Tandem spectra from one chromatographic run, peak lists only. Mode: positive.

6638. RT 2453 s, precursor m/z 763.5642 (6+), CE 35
477.9834 108
559.4240 92
668.4764 102
695.3269 97
705.4201 85
739.1693 248
747.6218 87
752.9836 81
779.5009 95
794.8586 139
796.1033 77
810.6500 109
820.1266 123
829.4385 86
837.5909 78
838.4614 160
860.6197 101
878.8084 85
883.7017 88
887.6718 187
889.6273 158
896.6472 78
942.2165 158
955.6362 145
964.6514 74
1000.1479 135
1033.7040 97
1861.5149 74
1911.8495 116
1952.2289 600
1958.7625 999
1962.5592 812
1974.6146 887
1978.2717 101
1994.7629 227
1997.1531 119

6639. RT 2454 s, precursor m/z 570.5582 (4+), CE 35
361.9312 33
488.3008 85
504.9405 82
510.9460 999
517.3891 92
518.0272 52
531.6782 44
545.0375 136
552.7542 93
553.5793 77
558.8703 33
561.8563 39
596.6027 266
597.5662 36
651.6185 33
652.6762 41
653.3472 89
688.6207 49
695.9448 51
717.0222 109
717.6970 80
734.4743 34
750.3968 311
751.3502 72
765.7208 439
766.5424 61
1928.6083 61
1948.1056 250
1983.6418 104
1996.9166 31
1999.8900 34

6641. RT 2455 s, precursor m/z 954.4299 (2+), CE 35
715.3239 79
786.2869 363
789.5385 119
804.1595 210
837.5215 110
874.5244 83
875.7036 89
892.5578 972
896.6810 63
904.4769 77
907.4286 73
917.2614 599
927.5527 164
935.8373 192
936.6174 140
941.4699 105
973.5870 107
990.8521 81
991.7134 272
998.4684 73
1010.4022 97
1016.3716 999
1055.5863 71
1078.4087 65
1099.1503 68
1104.6704 495
1119.2703 117
1175.4446 72
1215.6708 66
1276.7552 104
1377.7151 81
1405.3749 84
1492.3280 114
1662.4176 225
1761.5095 414
1773.9679 150

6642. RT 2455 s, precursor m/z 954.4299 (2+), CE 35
560.3410 56
674.4989 59
697.4420 53
715.1183 159
733.2780 84
753.2996 56
786.2188 628
789.4112 276
804.0862 169
867.3279 56
875.5311 81
892.4736 999
893.5314 219
917.2358 730
918.1064 143
921.9399 61
936.6502 401
937.5622 96
940.7424 174
942.8454 55
991.4441 322
1016.3477 987
1017.3316 135
1082.1619 54
1086.7026 50
1104.6315 392
1105.5820 79
1119.4224 112
1120.5295 97
1175.6952 74
1467.3865 73
1531.1274 54
1662.2023 123
1663.1854 61
1761.5490 295
1762.5026 126

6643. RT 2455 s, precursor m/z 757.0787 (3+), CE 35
358.1227 114
471.0813 140
471.9838 34
600.2352 119
679.1653 592
681.1204 46
708.2780 33
714.3632 103
729.2529 127
730.3464 46
735.6818 627
736.5967 68
771.2654 148
800.2394 247
801.2300 76
835.5180 399
836.1822 205
891.2424 54
900.2717 999
901.1257 87
913.2598 73
914.4579 62
956.9254 431
957.7844 34
960.0910 33
1021.4500 135
1954.0172 80

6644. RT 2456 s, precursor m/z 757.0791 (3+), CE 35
358.1318 120
471.1215 178
472.2487 44
600.1550 115
670.1230 54
675.0945 54
675.8317 58
679.0827 479
679.7154 225
681.2709 68
714.4149 113
729.1692 131
735.7883 828
736.5887 126
745.4933 61
771.1611 110
772.2014 90
800.2769 204
801.3424 84
826.8757 76
835.7838 665
836.6796 87
891.2563 92
900.2466 999
901.1282 215
913.3098 92
914.3383 47
956.9050 425
957.7460 95
1021.3879 170
1022.2330 50
1908.2906 104
1910.7860 71
1988.2653 69
1991.7892 217
1993.1038 109

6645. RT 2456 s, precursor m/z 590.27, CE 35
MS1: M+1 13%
181.9384 232
279.0914 85
297.1992 265
346.3801 65
396.1828 68
440.1703 71
443.2396 157
453.4360 60
457.2865 550
468.1251 80
489.8765 93
498.3203 149
500.2980 106
501.0154 71
502.1400 109
507.8818 160
509.9421 113
512.0316 201
524.7829 155
526.3596 88
534.0620 114
538.7961 61
540.3767 119
545.2904 73
549.1691 122
553.8111 85
555.2023 163
556.3398 999
567.1876 191
568.3362 127
572.2607 348
573.8173 110
576.2909 132
577.5587 87
581.1729 312
581.8925 288

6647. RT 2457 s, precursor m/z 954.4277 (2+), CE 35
560.4059 58
632.0824 49
674.2325 77
715.2809 46
786.2914 305
789.4336 99
804.2656 199
872.9415 51
874.3096 94
875.6433 92
892.5279 683
893.6334 125
904.5125 53
917.2635 555
918.4959 45
922.0446 70
936.6370 374
937.6626 109
991.5964 266
1016.2868 999
1017.4846 216
1086.7036 49
1096.7241 60
1104.5745 266
1119.3406 210
1120.1957 60
1127.2098 49
1152.6111 126
1175.7451 101
1348.4752 59
1492.3099 88
1663.5222 61
1743.5256 69
1758.7961 74
1761.5001 311
1762.5540 61

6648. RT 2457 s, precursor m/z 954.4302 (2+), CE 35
560.3934 98
674.6694 58
697.1735 74
715.2469 175
786.2366 396
789.6314 79
804.1573 180
872.0376 37
874.4605 60
892.4841 602
917.1193 680
923.4674 48
936.5037 394
937.4131 79
942.8885 42
973.5457 43
991.6016 330
998.4404 47
1016.2505 999
1064.2432 41
1086.7521 52
1104.6102 330
1118.7954 44
1119.5540 44
1122.2310 57
1175.7502 126
1276.7206 40
1348.4635 51
1492.4109 45
1662.2335 203
1761.5133 492
1821.6057 47
1850.1765 77
1863.9270 88
1904.3157 44
1907.6420 48

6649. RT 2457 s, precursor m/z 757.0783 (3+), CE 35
358.0210 128
471.1382 155
600.3466 101
670.0698 38
675.2107 50
679.1848 678
680.1834 133
681.3891 55
714.2772 182
715.0695 64
729.2781 110
730.1982 50
735.6771 840
736.6348 90
745.4348 148
762.4056 37
771.0024 122
771.8346 68
800.3082 315
801.2030 58
835.6887 798
836.5549 123
891.0822 57
900.2451 999
901.0549 159
913.2691 70
956.9073 482
957.8113 54
1021.3080 228
1022.1445 51
1845.4379 43
1886.7931 39
1901.5094 179
1928.1888 124
1951.1342 70
1965.1432 138

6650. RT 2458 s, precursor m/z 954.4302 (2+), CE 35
632.3963 84
674.4771 109
697.2422 81
715.2589 112
786.1829 669
787.2838 307
789.5960 147
790.5820 123
804.1516 270
805.1577 122
875.4812 117
892.4731 999
893.4620 668
894.5913 89
917.1772 631
918.2443 751
937.1168 635
974.4705 108
991.4481 551
992.5999 466
1016.2415 741
1017.2397 940
1104.6461 292
1105.6345 442
1117.7432 89
1119.4341 198
1120.4241 78
1140.9680 99
1175.7681 160
1176.7185 165
1406.5924 78
1663.5624 253
1745.3815 120
1761.7820 187
1762.5300 358
1763.4406 120

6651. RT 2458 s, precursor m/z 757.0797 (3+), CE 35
357.9775 92
471.1678 135
600.1303 110
669.6537 37
679.0914 632
708.4432 48
710.6936 37
714.3107 135
726.6200 40
727.8991 38
729.0615 116
735.7713 999
740.3314 44
744.6541 45
745.4218 75
771.0901 99
773.5457 38
800.2542 337
801.4141 44
806.6438 36
810.0507 37
814.9474 49
826.7502 80
835.7153 693
891.1795 87
900.3321 944
913.2984 89
956.8755 418
1021.3574 136
1766.7963 126
1928.3759 38
1962.4901 45
1987.1497 127
1989.0007 69
1992.5909 831
1993.8702 89

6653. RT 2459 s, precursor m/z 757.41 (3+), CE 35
358.0181 107
471.0587 247
600.2088 68
679.0225 527
679.8159 212
681.4914 101
714.5652 58
729.2133 123
735.7757 999
745.8892 143
770.9806 154
771.7313 104
800.2471 218
801.1984 54
835.7567 463
868.1909 60
891.2492 152
900.3030 938
901.3266 56
907.9731 80
913.1375 71
956.7315 257
957.6216 92
959.1386 54
1021.5225 136
1022.3430 67
1843.8810 247
1886.6371 93
1890.6271 60
1924.0857 123
1946.7195 145
1966.5817 234
1973.0636 88
1981.3601 78
1988.0460 51
1993.0931 145

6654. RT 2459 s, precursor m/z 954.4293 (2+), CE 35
560.6327 154
632.0630 184
715.6151 155
772.4820 151
786.2728 515
787.2081 374
789.5109 146
804.1212 215
805.1888 246
874.5020 146
875.5112 126
892.6158 703
893.4942 827
894.5698 152
917.2762 617
918.2740 542
931.3722 145
936.9844 631
944.4448 219
991.7222 389
992.6266 535
1016.1108 642
1017.3806 999
1018.3101 134
1033.6260 174
1104.5345 222
1105.7035 291
1120.5508 250
1277.5305 143
1662.5071 126
1663.4203 117
1761.4149 159
1762.5475 504
1763.4812 223
1802.5519 493
1871.2136 214

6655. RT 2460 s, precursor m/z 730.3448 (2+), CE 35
456.4455 268
474.2628 293
484.3272 261
527.2961 301
546.1985 149
599.3534 178
615.3015 204
617.1949 521
628.7709 192
638.3081 241
641.2582 167
655.4517 663
659.3870 593
685.3503 200
692.8406 999
694.3401 153
702.2913 268
712.2880 557
713.2678 309
717.4042 192
801.3403 931
820.5379 207
843.4901 148
863.2691 197
864.2927 147
913.5342 150
914.4464 148
919.2747 147
925.6320 387
933.1750 237
986.4374 963
1029.6921 187
1057.4539 258
1160.3904 160
1185.4902 643
1256.6613 553

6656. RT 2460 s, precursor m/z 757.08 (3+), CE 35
358.1044 88
471.2313 112
600.2432 112
679.1844 689
681.2097 54
692.7063 41
714.3416 43
719.5148 44
724.4740 48
727.0433 58
729.1857 115
735.5298 541
736.1981 133
745.2805 65
771.0909 50
800.2235 283
801.2662 48
811.8757 37
826.9274 42
835.7182 867
853.9042 35
891.2017 54
900.0971 999
900.7620 172
913.2714 77
938.3054 54
956.7925 465
965.2637 34
1021.3771 169
1840.5948 528
1850.5023 43
1936.8588 231
1978.8430 289
1988.7120 34
1991.3132 68
1997.6163 537

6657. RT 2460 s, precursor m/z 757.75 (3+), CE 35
358.0555 146
372.2211 58
471.1207 241
600.2344 137
601.2045 54
675.2918 57
679.2358 763
680.2632 51
681.2216 87
707.0576 54
713.9769 46
714.6568 126
729.1967 168
730.3538 92
735.7906 863
736.6490 157
745.9928 68
771.3298 207
800.3275 310
801.3221 122
835.8574 999
836.6998 147
891.3397 103
900.0731 537
900.7551 628
901.6295 49
913.3552 174
917.1389 47
956.9177 437
957.8030 171
1021.5049 128
1929.3495 592
1934.6205 81
1947.3339 775
1986.0408 47
1996.0959 124

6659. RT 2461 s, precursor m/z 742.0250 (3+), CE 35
591.4096 36
648.2762 66
653.5264 38
687.4853 77
692.9855 32
696.7640 183
702.5848 999
703.5132 38
709.8813 40
730.5498 470
789.1379 358
817.4247 112
818.1235 51
900.2871 30
922.7178 671
923.7251 32
970.8896 32
979.7989 625
990.0016 31
990.7415 45
1053.3214 309
1161.6095 38
1979.4156 94
1990.5946 126
1995.6068 74

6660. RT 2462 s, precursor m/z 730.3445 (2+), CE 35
371.1395 153
456.4310 176
474.2869 221
484.0704 227
510.2746 176
527.3321 254
584.2431 225
599.2766 192
617.1962 537
628.9339 166
637.5707 180
638.3625 318
655.4542 832
659.4407 490
692.7012 790
695.0052 145
712.3718 459
713.3568 295
717.6063 225
718.8878 168
801.2945 999
814.6606 162
817.4080 157
821.1029 193
832.3734 170
843.5297 201
913.6922 244
917.3533 218
925.5564 151
926.3430 145
929.4917 144
986.3907 744
1029.2998 209
1057.3522 326
1185.4679 543
1256.5616 435

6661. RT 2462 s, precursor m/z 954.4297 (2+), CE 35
632.2247 78
715.2075 197
786.1990 636
787.2513 287
789.5030 91
804.1492 309
805.2031 79
875.5842 101
892.4709 983
893.4875 738
917.1974 856
918.2805 502
919.3847 83
936.9833 698
937.8653 141
991.4881 391
992.6345 317
1016.2682 933
1017.2800 999
1087.8024 129
1104.5336 261
1105.6038 338
1119.1519 125
1120.3906 128
1175.5551 81
1176.7205 89
1277.6436 119
1405.9337 100
1493.3241 118
1662.5011 126
1663.5201 284
1744.6287 96
1761.4923 197
1762.4895 634
1763.2736 85
1853.0831 296

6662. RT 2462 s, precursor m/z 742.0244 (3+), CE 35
363.3809 32
591.3347 39
599.3066 49
640.8309 37
648.3751 94
653.4682 37
687.3814 58
690.5132 58
696.5541 159
699.1611 56
702.4487 999
704.4434 54
709.7432 53
717.3281 40
718.4514 71
723.1426 32
730.3848 478
731.6089 60
789.0807 307
817.4943 239
828.8391 64
922.7635 790
931.1929 37
970.7744 34
979.5706 573
990.2783 43
1003.1057 58
1012.4026 35
1053.2189 311
1854.9232 42
1931.7533 56
1945.5848 65
1955.5198 196
1959.2478 32
1974.4452 129
1998.4818 953

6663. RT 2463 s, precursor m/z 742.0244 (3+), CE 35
363.1782 40
591.3715 51
616.0202 39
645.5355 33
647.7410 33
648.3902 104
649.2751 33
653.7859 50
689.8440 57
693.7662 32
696.8886 165
697.5366 45
702.7144 999
703.6861 32
710.2698 76
717.4894 42
718.4067 34
724.9589 33
730.0165 52
730.6561 511
780.5084 41
789.1317 424
790.0988 38
817.4859 117
818.1364 119
913.9216 41
922.4849 331
923.1760 467
935.3343 33
970.8091 46
971.5963 50
979.5095 302
980.1928 432
990.2010 65
1053.0941 150
1053.8529 132

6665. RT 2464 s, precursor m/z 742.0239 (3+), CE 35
591.4175 80
616.3108 37
648.1072 116
649.3237 35
687.5744 36
693.2253 34
696.6141 130
702.6872 999
703.6542 42
709.9537 42
724.5630 44
730.5943 499
780.1137 34
789.0355 236
790.1407 32
817.7150 245
878.7161 31
922.4995 294
923.1142 222
971.1932 53
979.5027 263
980.1339 315
990.1561 43
1053.2733 195
1930.4396 239
1957.8392 248
1996.1106 52
1998.6194 44

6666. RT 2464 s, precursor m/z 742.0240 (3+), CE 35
363.0262 41
577.8648 49
581.3231 49
614.0662 41
616.3845 49
648.3248 49
659.0065 35
690.1921 47
696.5375 72
702.4711 706
710.1708 39
730.4955 254
788.8332 145
789.5036 101
808.4142 47
817.2944 106
817.9099 74
908.7548 35
922.3852 161
923.1108 209
979.7446 473
1053.3427 114
1062.9910 34
1161.3208 37
1830.4515 324
1865.5206 44
1941.2415 56
1951.5798 626
1962.5438 999
1963.4320 33
1967.3859 218
1981.6476 40
1982.8044 111
1986.2380 47
1988.0277 199
1998.8839 93

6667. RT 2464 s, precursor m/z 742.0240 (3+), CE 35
363.3349 52
591.4332 52
592.4478 35
648.3631 87
653.4273 32
693.4323 83
696.6693 161
697.4481 44
702.2072 57
702.8563 999
704.4333 43
724.6702 40
725.6434 44
730.4445 275
731.0923 129
745.6426 32
780.4892 36
788.9504 229
789.5685 243
790.2278 39
817.7446 165
818.5181 58
922.7490 547
923.6030 198
971.4053 112
979.8060 490
980.6030 240
990.0085 36
1030.6223 42
1053.3164 123
1054.2360 103
1615.5973 35
1937.4896 62
1947.3593 88
1956.5466 32
1981.6310 39

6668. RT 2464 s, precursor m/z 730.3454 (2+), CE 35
474.3884 285
484.3322 211
510.2698 441
527.5245 266
546.2420 185
617.2823 493
638.4321 233
655.2449 571
659.2590 683
666.8723 279
685.0858 524
692.8281 999
698.5743 214
702.1978 246
708.5308 278
712.2693 551
713.3876 281
714.6250 198
721.5381 304
801.3597 869
820.5317 236
836.0464 223
843.5650 246
858.1736 213
887.6456 180
903.3071 184
914.5613 233
925.9269 580
936.8361 386
986.3216 953
999.2101 195
1029.5575 258
1057.4220 248
1160.5068 245
1185.3958 584
1256.5123 383

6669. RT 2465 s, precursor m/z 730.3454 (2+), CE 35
300.1053 145
399.3323 144
456.2081 201
474.0677 220
510.1026 179
526.9736 167
527.6799 125
599.3306 291
615.6604 122
617.2092 248
641.4868 121
655.1042 541
656.1976 122
659.1641 528
660.4386 246
661.8562 161
671.2384 150
684.1852 126
692.9042 999
693.8498 138
712.4338 251
720.1826 285
788.1070 396
801.3260 675
802.3887 167
842.9171 146
843.5322 147
844.6137 186
934.5214 133
986.4727 721
987.2995 154
1029.4789 148
1057.1172 161
1057.8589 201
1185.4871 287
1186.2832 136

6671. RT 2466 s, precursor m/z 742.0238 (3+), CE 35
591.4704 52
598.4560 32
616.2674 45
645.4218 50
648.2869 68
653.8765 46
693.1152 104
696.8334 139
702.6413 999
703.4570 85
709.9362 34
717.4208 50
724.9339 79
730.1092 76
730.7996 229
788.9665 269
789.6550 215
817.4384 123
818.1464 99
899.6584 34
922.8396 648
935.5393 38
971.4560 64
979.8018 498
980.6956 66
989.8052 41
1053.2902 269
1849.7131 56
1913.9436 165
1940.5267 65
1969.6145 74
1979.2858 235
1988.7257 85
1994.4821 130
1996.0940 42
1999.4569 50

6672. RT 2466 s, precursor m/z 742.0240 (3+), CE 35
363.2271 44
581.3929 51
591.4780 64
645.3979 51
648.1964 94
653.5140 63
689.7786 40
696.4457 113
697.0666 162
702.5606 999
709.9927 38
724.4550 53
730.4903 495
731.8087 54
745.6461 56
789.0556 562
806.6297 57
817.5142 282
818.1370 47
874.7433 38
922.6658 745
935.5762 39
971.1917 99
979.6812 482
990.0234 39
1030.5674 51
1053.1833 312
1161.3881 52
1805.4847 72
1851.5334 53
1917.5909 68
1957.7341 183
1959.9393 38
1963.8798 53
1981.8090 49
1991.3635 40

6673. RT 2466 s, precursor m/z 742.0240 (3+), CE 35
363.1790 49
381.2198 35
591.4661 43
646.4623 34
648.4544 181
659.7250 30
693.1877 112
696.9112 242
702.6650 999
709.9483 92
710.6924 34
725.2403 60
730.1649 48
730.7999 516
746.1349 46
789.0731 274
817.7974 102
818.6138 89
828.9412 35
884.1008 38
922.6652 474
923.4988 147
970.9296 68
979.9084 375
980.6614 157
989.8747 32
1030.6823 41
1044.7958 32
1052.9949 63
1053.7174 223
1161.6060 35
1914.6238 49
1964.0378 31
1968.1593 405
1979.1932 107
1986.4803 38

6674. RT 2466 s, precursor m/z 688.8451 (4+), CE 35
626.2836 66
653.9318 77
659.2824 33
675.3414 89
722.8182 149
766.4833 320
809.5465 358
819.5324 86
833.1933 182
871.5466 999
1978.9594 117
1987.4558 44

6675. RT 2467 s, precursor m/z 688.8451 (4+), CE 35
626.1826 88
653.7668 99
675.4598 107
722.6392 206
766.3470 329
767.5057 64
809.3599 404
810.1987 37
819.2197 91
833.0553 180
871.4267 999
872.8652 33
1818.9926 57
1939.0648 49
1962.3641 40
1975.2009 66
1988.3933 101
1989.0637 204

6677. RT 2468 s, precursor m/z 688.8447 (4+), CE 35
626.3036 73
653.9038 88
675.3884 75
722.4570 96
723.0633 57
766.4601 266
809.4474 361
819.1011 30
819.8798 32
833.1646 199
865.6365 51
871.5100 999
872.6368 50
1984.2567 57
1997.4899 61

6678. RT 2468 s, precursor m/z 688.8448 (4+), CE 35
457.0003 40
588.2546 43
626.2122 123
626.8688 37
653.9646 112
659.1437 52
675.3996 126
722.8015 314
766.5029 521
767.2560 93
809.6274 506
819.3712 48
832.7651 45
833.4171 236
845.6168 35
865.3017 32
871.3774 999
872.0579 476
873.0049 37
873.9428 57
939.0132 30
1917.3444 81
1959.4679 38
1961.1588 267
1967.9622 34
1971.0746 217
1980.8409 34

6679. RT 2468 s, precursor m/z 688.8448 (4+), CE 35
626.3734 118
653.9944 105
675.2746 70
675.9530 36
722.8489 218
766.5803 279
767.3071 37
809.6457 406
819.7836 41
833.2239 207
865.7346 43
871.7305 999
873.3242 37
1951.4739 39
1992.6052 50

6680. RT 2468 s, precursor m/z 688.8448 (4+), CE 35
457.1314 40
626.3225 90
653.8264 89
659.2253 34
675.2823 108
722.6713 228
766.3053 372
809.4424 342
819.4293 82
833.0110 191
845.6311 31
865.5144 38
871.4492 999
1962.2634 55

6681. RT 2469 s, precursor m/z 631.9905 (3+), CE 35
547.4997 100
577.2635 141
694.1955 33
750.7716 150
801.2355 89
829.7147 144
865.3206 999

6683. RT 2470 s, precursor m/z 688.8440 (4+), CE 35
457.2322 34
626.3024 64
653.8989 81
675.3972 84
722.7799 208
766.4135 298
809.4803 364
819.4022 56
833.2111 162
865.5666 44
871.5256 999
1989.0715 36

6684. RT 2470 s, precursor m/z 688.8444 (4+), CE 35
328.2111 33
457.1405 52
517.0381 32
588.0993 30
626.4257 150
649.4010 42
653.7302 104
654.3548 128
659.1176 56
675.4753 99
722.8500 363
730.3368 53
766.5832 576
809.6496 607
819.3688 81
833.1961 324
865.8237 53
871.3766 999
871.9785 665
873.0808 41
1900.5804 32
1940.1183 106
1996.6671 31

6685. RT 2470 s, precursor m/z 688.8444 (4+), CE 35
626.3732 85
653.8521 74
659.1917 39
675.3535 83
699.0782 32
722.7084 161
766.4943 370
809.4121 449
819.2886 75
833.0923 145
871.3834 999
872.3733 74
1882.0398 54

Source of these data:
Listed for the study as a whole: food metagenome, blank sample
Acquired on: LTQ-FT (Thermo Fisher Scientific)
Sample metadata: food: Pork sausage Vienna; organism: food metagenome
Data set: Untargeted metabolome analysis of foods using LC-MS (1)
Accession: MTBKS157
